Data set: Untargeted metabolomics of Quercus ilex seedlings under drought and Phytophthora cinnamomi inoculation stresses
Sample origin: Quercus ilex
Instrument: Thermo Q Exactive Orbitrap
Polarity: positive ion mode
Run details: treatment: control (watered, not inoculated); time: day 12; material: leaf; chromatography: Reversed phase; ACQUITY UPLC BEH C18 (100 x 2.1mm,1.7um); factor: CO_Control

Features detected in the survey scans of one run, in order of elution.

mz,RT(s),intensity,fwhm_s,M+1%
382.2065,258,2.1e6,3,18
439.1227,258,6.3e6,3,22
134.9962,259,3.9e6,8,-
199.0598,259,2.2e6,3,10
365.1202,259,2.0e6,3,19
461.1046,259,1.9e6,2,24
366.2357,259,1.8e6,3,19
360.1645,259,1.4e6,2,19
370.1702,259,9.4e6,3,7
145.0856,259,2.5e6,5,9
349.1487,259,2.2e6,3,18
257.0804,259,1.6e6,3,17
565.1882,259,6.7e6,3,26
363.1432,259,5.6e6,2,22
335.1331,259,3.7e6,5,14
131.0489,259,2.8e6,3,10
225.1481,259,1.8e6,5,14
358.2694,260,1.6e6,2,16
521.1831,260,5.7e6,3,21
489.1933,260,5.0e6,3,24
271.0596,260,3.3e6,3,15
473.1046,260,2.9e6,3,24
199.0962,260,2.8e6,3,12
451.1227,260,1.7e6,3,24
499.2012,260,1.6e6,2,21
467.2117,260,1.5e6,3,21
365.1337,260,1.4e6,3,22
181.0857,260,1.4e6,7,-
471.0186,261,3.4e6,3,22
339.1658,261,2.6e6,2,17
197.0806,261,1.7e6,3,-
405.1360,261,1.6e6,3,21
133.1009,261,2.3e6,5,11
209.1145,261,1.2e7,4,11
222.0758,261,1.1e7,3,12
457.1908,261,1.0e7,3,19
474.2174,261,9.6e6,2,21
403.1568,261,9.3e6,3,17
398.2014,261,8.5e6,4,16
406.1101,261,4.2e6,3,19
439.1803,261,4.1e6,2,20
219.1223,261,3.0e6,3,9
248.0725,261,2.4e6,2,19
502.2484,261,2.2e6,3,19
129.0543,262,3.5e6,8,-
511.1777,262,7.8e6,3,25
506.2224,262,3.2e6,2,26
193.1220,263,3.4e6,3,10
223.1324,263,2.6e6,3,16
205.1220,263,2.3e6,3,14
187.1325,263,2.3e6,4,10
344.2273,263,1.9e6,4,18
342.1753,263,8.5e6,2,14
351.1408,263,6.1e6,3,19
346.1854,263,6.0e6,3,16
127.0751,263,4.6e6,3,7
107.0489,263,3.6e6,3,8
227.1248,263,3.0e6,2,10
349.1828,263,2.6e6,4,15
117.0907,263,2.6e6,3,-
179.0699,263,2.4e6,5,11
163.0961,263,2.3e6,2,-
149.0958,263,1.6e6,4,-
198.1122,263,1.6e6,3,-
123.0438,263,1.3e7,3,7
209.1533,263,9.4e6,3,14
163.0750,263,7.0e6,4,10
371.1669,263,5.7e6,3,18
203.0675,263,5.5e6,2,12
201.0519,263,4.4e6,2,11
429.2087,263,3.1e6,3,20
153.0543,264,4.5e6,3,9
387.1618,264,4.0e6,3,19
275.0908,264,2.7e6,2,16
169.0492,264,4.3e6,3,10
165.0907,264,3.5e6,4,10
223.0936,264,3.4e6,4,11
436.2169,264,2.5e6,3,21
493.1595,264,2.4e6,3,27
331.1018,264,2.8e6,3,16
507.1676,264,1.6e6,3,27
470.3692,264,2.8e6,3,27
521.1831,265,6.2e6,3,19
280.1751,265,1.3e7,3,13
235.1173,265,1.2e7,3,11
252.1438,265,7.0e6,3,11
173.0806,265,5.7e6,2,9
249.0729,265,4.3e6,3,11
129.0543,265,3.4e6,2,-
169.0856,265,2.9e6,3,10
201.1119,265,1.8e6,3,-
273.0733,265,1.5e6,3,-
289.0702,265,5.5e6,3,-
345.1538,265,1.6e6,4,18
155.0700,265,1.5e6,3,-
322.1732,266,2.3e6,3,17
129.0543,266,3.5e6,1,-
135.1166,266,2.3e6,3,10
385.1462,266,2.1e6,3,18
309.1415,266,1.7e6,3,14
